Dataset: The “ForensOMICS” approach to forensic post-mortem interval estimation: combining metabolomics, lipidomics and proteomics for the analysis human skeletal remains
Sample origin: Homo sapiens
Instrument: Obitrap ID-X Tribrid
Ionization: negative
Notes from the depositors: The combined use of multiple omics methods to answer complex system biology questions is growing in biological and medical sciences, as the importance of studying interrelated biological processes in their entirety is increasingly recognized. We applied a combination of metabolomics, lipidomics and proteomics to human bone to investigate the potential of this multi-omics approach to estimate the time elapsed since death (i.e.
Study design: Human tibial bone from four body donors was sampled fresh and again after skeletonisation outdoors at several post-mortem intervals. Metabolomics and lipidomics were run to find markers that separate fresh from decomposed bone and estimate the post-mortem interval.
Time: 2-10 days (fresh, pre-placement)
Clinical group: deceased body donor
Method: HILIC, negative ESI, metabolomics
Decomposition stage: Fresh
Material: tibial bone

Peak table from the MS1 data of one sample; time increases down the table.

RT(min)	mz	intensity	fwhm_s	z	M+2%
1.67	414.197	1.2e5	4	-	-
1.67	382.171	1.2e5	5	-	-
1.67	442.192	1.1e5	7	-	-
1.67	455.225	1.1e5	5	-	-
1.67	515.245	1.1e5	4	-	-
1.67	357.140	1.0e5	3	-	-
1.67	375.216	9.9e4	5	-	-
1.67	513.229	9.8e4	5	-	-
1.67	712.102	9.7e4	4	-	-
1.67	598.282	9.6e4	5	-	-
1.67	580.271	9.4e4	4	-	-
1.67	458.224	9.4e4	8	-	-
1.67	557.254	9.1e4	4	-	-
1.67	525.229	9.0e4	5	-	-
1.67	541.261	8.8e4	7	-	-
1.67	681.355	8.8e4	7	-	-
1.67	398.166	8.6e4	4	-	-
1.67	428.177	8.6e4	5	-	-
1.67	439.194	8.5e4	6	-	-
1.67	667.340	8.3e4	5	-	-
1.67	569.255	8.2e4	6	-	-
1.67	571.271	8.2e4	5	-	-
1.67	459.183	8.2e4	5	-	-
1.67	626.314	8.1e4	4	-	-
1.67	554.293	7.6e4	9	-	-
1.67	652.329	7.3e4	4	-	-
1.67	371.155	7.0e4	7	-	-
1.67	554.256	6.9e4	4	-	-
1.67	564.276	6.8e4	4	-	-
1.67	424.181	6.7e4	9	-	-
1.67	543.276	6.6e4	11	-	-
1.67	425.214	6.6e4	5	-	-
1.67	473.236	6.5e4	7	-	-
1.67	638.276	6.3e4	4	-	-
1.67	427.231	5.9e4	6	-	-
1.67	606.286	5.9e4	5	-	-
1.67	469.205	5.9e4	5	-	-
1.67	433.168	5.9e4	6	-	-
1.67	487.214	5.9e4	3	-	-
1.67	727.355	5.7e4	4	-	-
1.67	504.244	5.6e4	4	-	-
1.67	378.153	5.5e4	4	-	-
1.67	365.195	5.4e4	3	-	-
1.67	439.230	5.4e4	6	-	-
1.67	592.309	5.1e4	4	-	-
1.67	693.321	5.1e4	4	-	-
1.67	529.219	5.0e4	3	-	-
1.67	470.186	5.0e4	4	-	-
1.67	665.291	4.9e4	9	-	-
1.67	507.217	4.8e4	5	-	-
1.67	550.250	4.5e4	5	-	-
1.67	385.132	4.5e4	2	-	-
1.67	531.238	4.5e4	5	-	-
1.67	447.183	4.4e4	4	-	-
1.67	372.187	4.0e4	4	-	-
1.68	625.448	1.4e5	4	-	-
1.68	368.192	1.3e5	5	-	-
1.68	367.211	1.3e5	5	-	-
1.68	523.250	1.2e5	7	-	-
1.68	456.208	1.2e5	7	-	-
1.68	555.276	1.2e5	6	-	-
1.68	469.240	1.2e5	5	-	-
1.68	499.251	1.2e5	5	-	-
1.68	417.197	1.2e5	3	-	-
1.68	400.182	1.2e5	4	-	-
1.68	384.187	1.2e5	5	-	-
1.68	551.234	1.1e5	5	-	-
1.68	483.219	1.1e5	5	-	-
1.68	495.219	1.0e5	5	-	-
1.68	500.234	1.0e5	4	-	-
1.68	486.218	1.0e5	4	-	-
1.68	367.161	1.0e5	8	-	-
1.68	452.213	9.8e4	9	-	-
1.68	408.186	9.2e4	5	-	-
1.68	683.336	9.0e4	5	-	-
1.68	385.171	9.0e4	4	-	-
1.68	501.230	9.0e4	5	-	-
1.68	438.197	8.8e4	8	-	-
1.68	529.261	8.7e4	10	-	-
1.68	397.219	8.4e4	5	-	-
1.68	570.288	8.1e4	8	-	-
1.68	453.209	7.9e4	4	-	-
1.68	395.242	7.9e4	5	-	-
1.68	401.166	7.8e4	7	-	-
1.68	424.964	7.7e4	5	-	-
1.68	566.255	7.6e4	5	-	-
1.68	600.298	7.4e4	7	-	-
1.68	354.177	7.3e4	3	-	-
1.68	711.365	7.2e4	8	1	-
1.68	594.287	7.1e4	7	-	-
1.68	553.260	7.0e4	7	-	-
1.68	434.179	6.9e4	6	-	-
1.68	566.292	6.8e4	9	-	-
1.68	567.276	6.8e4	6	-	-
1.68	498.218	6.7e4	7	-	-
1.68	413.165	6.5e4	7	-	-
1.68	445.206	6.4e4	7	-	-
1.68	353.145	6.4e4	7	-	-
1.68	610.319	6.0e4	8	-	-
1.68	501.267	5.8e4	4	-	-
1.68	389.166	5.6e4	4	-	-
1.68	665.325	5.6e4	8	-	-
1.68	724.361	5.6e4	6	-	-
1.68	453.245	5.5e4	4	-	-
1.68	623.315	4.9e4	5	-	-
1.68	352.219	4.8e4	5	-	-
1.68	638.313	4.7e4	5	-	-
1.68	366.176	4.4e4	7	-	-
1.68	643.302	4.3e4	4	-	-
1.68	581.254	4.2e4	5	-	-
1.68	445.191	4.2e4	4	-	-
1.68	544.275	4.0e4	7	-	-
1.69	454.229	1.4e5	7	-	-
1.69	355.247	1.2e5	4	-	-
1.69	527.245	1.2e5	5	-	-
1.69	596.303	1.2e5	5	-	-
1.69	509.234	1.1e5	8	-	-
1.69	509.271	1.1e5	9	-	-
1.69	444.208	1.0e5	5	-	-
1.69	513.266	1.0e5	6	-	-
1.69	382.208	9.6e4	8	-	-
1.69	399.186	9.5e4	10	-	-
1.69	552.277	9.1e4	6	-	-
1.69	556.274	8.5e4	5	-	-
1.69	454.192	8.4e4	9	-	-
1.69	478.225	8.1e4	4	-	-
1.69	370.208	8.0e4	8	-	-
1.69	519.230	7.5e4	4	-	-
1.69	380.192	7.5e4	7	-	-
1.69	608.304	7.4e4	4	-	-
1.69	505.229	7.3e4	6	-	-
1.69	542.259	7.3e4	4	-	-
1.69	416.213	7.2e4	9	-	-
1.69	356.192	7.1e4	5	-	-
1.69	514.249	7.0e4	7	-	-
1.69	437.214	7.0e4	8	-	-
1.69	482.224	6.8e4	2	-	-
1.69	543.239	6.8e4	5	-	-
1.69	472.203	6.8e4	4	-	-
1.69	466.229	6.0e4	8	-	-
1.69	447.223	5.8e4	7	-	-
1.69	388.182	5.7e4	7	-	-
1.69	512.233	5.5e4	4	-	-
1.69	476.190	5.3e4	5	-	-
1.69	375.187	5.2e4	7	-	-
1.69	588.253	4.8e4	6	-	-
1.69	419.190	4.5e4	5	-	-
1.69	622.282	4.2e4	5	-	-
1.69	458.987	3.9e4	4	-	-
1.70	412.218	1.4e5	10	-	-
1.70	470.224	1.2e5	7	-	-
1.70	442.229	1.2e5	7	-	-
1.70	495.256	1.1e5	6	-	-
1.70	381.263	1.1e5	6	-	-
1.70	582.288	1.0e5	7	-	-
1.70	390.161	9.9e4	5	-	-
1.70	527.282	8.7e4	7	-	-
1.70	557.292	8.6e4	7	-	-
1.70	488.233	8.0e4	5	-	-
1.70	427.180	7.3e4	5	-	-
1.70	422.202	7.0e4	5	-	-
1.70	394.208	6.7e4	7	-	-
1.70	429.197	6.7e4	8	-	-
1.70	521.270	6.2e4	5	-	-
1.70	388.171	6.2e4	8	-	-
1.70	622.353	6.1e4	8	-	-
1.70	441.196	6.1e4	5	-	-
1.70	643.496	6.1e4	7	-	-
1.70	610.283	6.0e4	7	-	-
1.70	584.303	5.8e4	8	-	-
1.70	488.213	5.8e4	5	-	-
1.70	397.258	5.7e4	4	-	-
1.70	376.146	5.5e4	4	-	-
1.70	653.326	5.3e4	4	-	-
1.70	420.199	5.2e4	4	-	-
1.70	709.387	5.1e4	4	-	-
1.70	459.206	4.9e4	4	-	-
1.70	585.287	4.5e4	7	-	-
1.70	361.150	4.4e4	6	-	-
1.70	451.230	4.4e4	8	-	-
1.70	697.314	4.2e4	5	-	-
1.71	353.181	1.2e5	10	-	-
1.71	497.271	1.2e5	10	-	-
1.71	484.239	9.1e4	8	-	-
1.71	569.292	7.5e4	9	-	-
1.71	436.218	7.4e4	5	-	-
1.71	381.176	7.2e4	10	-	-
1.71	656.086	6.7e4	4	-	-
1.71	669.320	6.5e4	7	-	-
1.71	464.211	5.8e4	8	-	-
1.71	628.329	5.4e4	7	-	-
1.71	433.205	5.3e4	5	-	-
1.71	410.239	4.5e4	9	-	-
1.71	641.328	3.7e4	4	-	-
1.71	431.190	3.1e4	3	-	-
1.72	383.192	9.9e4	11	-	-
1.72	537.266	8.1e4	6	-	-
1.72	522.982	7.9e4	5	-	-
1.72	462.211	7.2e4	4	-	-
1.72	535.248	4.7e4	7	-	-
1.72	407.190	4.5e4	5	-	-
1.72	363.179	4.4e4	5	-	-
1.72	423.185	3.5e4	6	-	-
1.72	480.205	3.4e4	6	-	-
1.73	682.051	1.3e5	4	1	-
1.73	443.212	6.4e4	10	-	-
1.73	511.286	6.2e4	10	-	-
1.73	397.171	6.0e4	9	-	-
1.73	580.307	5.6e4	9	-	-
1.73	360.176	5.5e4	6	-	-
1.73	468.968	3.9e4	4	-	-
1.73	551.281	3.8e4	6	-	-
1.73	492.244	3.5e4	4	-	-
1.73	378.176	3.4e4	5	-	-
1.74	371.192	1.3e5	8	-	-
1.74	401.202	1.2e5	7	-	-
1.74	553.297	1.1e5	6	-	-
1.74	562.954	1.1e5	5	-	-
1.74	444.245	1.0e5	5	-	-
1.74	446.224	1.0e5	7	-	-
1.74	387.187	1.0e5	9	-	-
1.74	498.255	1.0e5	5	-	-
1.74	456.245	9.9e4	7	-	-
1.74	359.192	9.4e4	7	-	-
1.74	430.229	9.2e4	7	-	-
1.74	440.249	8.4e4	5	-	-
1.74	486.255	8.2e4	9	-	-
1.74	392.975	7.9e4	5	-	-
1.74	438.234	7.8e4	7	-	-
1.74	483.256	7.8e4	10	-	-
1.74	507.255	7.0e4	7	-	-
1.74	427.217	6.5e4	10	-	-
1.74	523.286	6.4e4	9	-	-
1.74	502.250	6.1e4	6	-	-
1.74	642.344	6.1e4	4	-	-
1.74	413.202	5.9e4	10	-	-
1.74	620.062	5.4e4	4	-	-
1.74	414.234	5.3e4	9	-	-
1.74	529.300	5.3e4	12	-	-
1.74	534.281	4.7e4	4	-	-
1.74	412.254	4.3e4	10	-	-
1.74	457.228	4.2e4	8	-	-
1.74	408.223	4.2e4	6	-	-
1.74	372.176	3.6e4	5	-	-
1.74	484.276	3.4e4	7	-	-
1.74	460.240	3.2e4	7	-	-
1.74	433.228	3.2e4	5	-	-
1.75	468.244	1.3e5	7	-	-
1.75	424.218	1.3e5	10	-	-
1.75	369.213	1.2e5	9	-	-
1.75	539.282	1.0e5	7	-	-
1.75	472.239	9.7e4	9	-	-
1.75	373.208	9.0e4	8	-	-
1.75	535.018	8.6e4	4	-	-
1.75	398.239	8.2e4	5	-	-
1.75	470.260	8.2e4	8	-	-
1.75	525.302	7.9e4	16	-	-
1.75	420.282	7.5e4	9	-	-
1.75	500.271	7.4e4	10	-	-
1.75	399.223	7.1e4	10	-	-
1.75	395.191	6.7e4	7	-	-
1.75	415.218	6.6e4	9	-	-
1.75	458.260	6.3e4	10	-	-
1.75	536.298	6.3e4	2	-	-
1.75	400.218	6.3e4	8	-	-
1.75	431.212	6.2e4	5	-	-
1.75	466.265	5.8e4	6	-	-
1.75	482.260	5.6e4	7	-	-
1.75	666.272	5.6e4	4	-	-
1.75	494.260	5.5e4	7	-	-
1.75	375.273	5.3e4	9	-	-
1.75	361.172	5.2e4	4	-	-
1.75	384.224	5.1e4	8	-	-
1.75	475.269	4.3e4	4	-	-
1.75	480.244	4.2e4	9	-	-
1.75	439.216	4.1e4	5	-	-
1.75	534.318	3.5e4	9	-	-
1.75	649.379	3.5e4	6	-	-
1.75	473.168	3.1e4	6	-	-
1.75	623.451	3.0e4	4	-	-
1.76	449.273	1.3e5	8	1	-
1.76	385.207	8.8e4	10	-	-
1.76	396.223	8.0e4	10	-	-
1.76	367.197	7.7e4	10	-	-
1.76	472.276	7.3e4	5	-	-
1.76	389.203	4.9e4	8	-	-
1.76	403.219	4.6e4	4	-	-
1.76	447.243	3.6e4	3	-	-
1.77	680.072	1.0e5	7	1	-
1.77	459.244	4.2e4	5	-	-
1.77	512.271	3.7e4	8	-	-
1.77	625.359	3.5e4	9	-	-
1.78	397.207	9.6e4	10	-	-
1.78	381.212	9.5e4	7	-	-
1.78	429.233	7.0e4	5	-	-
1.78	502.287	6.3e4	5	-	-
1.78	409.207	5.7e4	10	-	-
1.78	357.213	5.5e4	5	-	-
1.78	566.964	4.9e4	14	-	-
1.78	354.263	4.1e4	5	-	-
1.78	473.275	3.8e4	8	-	-
1.78	493.317	3.8e4	9	-	-
1.79	569.100	8.7e4	7	-	-
1.79	401.239	7.4e4	8	-	-
1.79	452.249	4.7e4	10	-	-
1.79	488.271	3.1e4	5	-	-
1.80	700.018	6.3e4	7	-	-
1.80	521.912	4.9e4	7	-	-
1.80	855.063	4.9e4	6	-	-
1.80	439.266	4.4e4	7	-	-
1.80	489.212	4.1e4	5	-	-
1.80	666.840	4.0e4	10	-	-
1.80	594.322	3.7e4	4	-	-
1.80	456.281	3.4e4	5	-	-
1.80	612.951	3.3e4	5	-	-
1.80	358.197	3.0e4	3	-	-
1.80	585.074	2.9e4	5	-	-
1.81	463.325	8.0e4	12	-	-
1.81	643.441	7.7e4	8	-	-
1.81	445.228	7.5e4	8	-	-
1.81	443.249	7.0e4	8	-	-
1.81	441.233	6.5e4	8	-	-
1.81	413.239	6.2e4	7	-	-
1.81	585.323	6.1e4	7	-	-
1.81	401.121	5.9e4	6	-	-
1.81	582.320	5.8e4	5	-	-
1.81	596.336	5.7e4	7	-	-
1.81	385.244	5.3e4	7	-	-
1.81	357.282	5.1e4	7	-	-
1.81	444.281	5.0e4	6	-	-
1.81	594.853	4.8e4	5	-	-
1.81	583.307	4.6e4	4	-	-
1.81	425.238	4.4e4	8	-	-
1.81	705.075	4.2e4	7	-	-
1.81	457.265	4.0e4	7	-	-
1.81	371.228	4.0e4	7	-	-
1.81	537.096	3.6e4	4	-	-
1.81	540.308	3.4e4	4	-	-
1.81	652.106	3.3e4	5	-	-
1.81	613.353	3.1e4	5	-	-
1.81	798.807	3.1e4	8	-	-
1.82	353.199	1.3e5	8	1	-
1.82	501.113	1.2e5	7	1	-
1.82	719.090	1.2e5	6	-	-
1.82	415.254	1.1e5	7	-	-
1.82	397.244	1.1e5	7	-	-
1.82	427.254	1.0e5	7	-	-
1.82	787.077	9.5e4	5	-	-
1.82	411.213	8.2e4	7	-	-
1.82	792.857	8.2e4	7	-	-
1.82	500.307	7.7e4	7	-	-
1.82	808.831	7.5e4	8	-	-
1.82	383.228	7.3e4	7	-	-
1.82	565.333	6.7e4	7	-	-
1.82	610.355	6.6e4	12	-	-
1.82	388.218	6.0e4	8	-	-
1.82	637.088	5.7e4	7	-	-
1.82	374.905	5.6e4	8	-	-
1.82	367.233	4.7e4	8	-	-
1.82	381.113	4.5e4	5	-	-
1.82	377.193	4.4e4	9	-	-
1.82	469.108	4.4e4	6	-	-
1.82	558.999	4.3e4	8	-	-
1.82	871.038	4.3e4	5	-	-
1.82	552.314	4.1e4	12	-	-
1.82	839.124	4.0e4	7	-	-
1.82	771.137	4.0e4	8	-	-
1.82	390.890	4.0e4	8	-	-
1.82	387.234	3.9e4	6	-	-
1.82	510.880	3.9e4	11	-	-
1.82	465.247	3.4e4	6	-	-
1.82	526.287	3.3e4	7	-	-
1.82	539.248	3.1e4	2	-	-
1.82	383.240	3.0e4	8	-	-
1.82	484.313	2.8e4	6	-	-
1.82	643.366	2.8e4	8	-	-
1.83	531.103	1.0e5	5	-	-
1.83	413.157	9.4e4	5	-	-
1.83	559.022	8.3e4	7	-	-
1.83	454.265	5.4e4	10	-	-
1.83	362.240	5.3e4	15	-	-
1.83	442.892	3.9e4	9	-	-
1.83	645.381	3.5e4	5	-	-
1.83	536.367	3.5e4	6	-	-
1.83	662.950	3.3e4	4	-	-
1.83	549.132	3.2e4	7	-	-
1.83	562.349	3.1e4	5	-	-
1.83	375.040	2.9e4	9	-	-
1.84	724.870	1.4e5	7	-	-
1.84	740.844	1.4e5	7	-	-
1.84	651.104	1.3e5	6	-	-
1.84	567.175	1.2e5	7	1	-
1.84	463.115	1.1e5	5	-	-
1.84	484.869	9.8e4	6	-	-
1.84	369.249	8.6e4	7	-	-
1.84	703.150	8.6e4	7	-	-
1.84	443.286	7.7e4	7	-	-
1.84	416.881	6.5e4	6	-	-
1.84	514.891	6.4e4	8	-	-
1.84	423.221	6.0e4	7	-	-
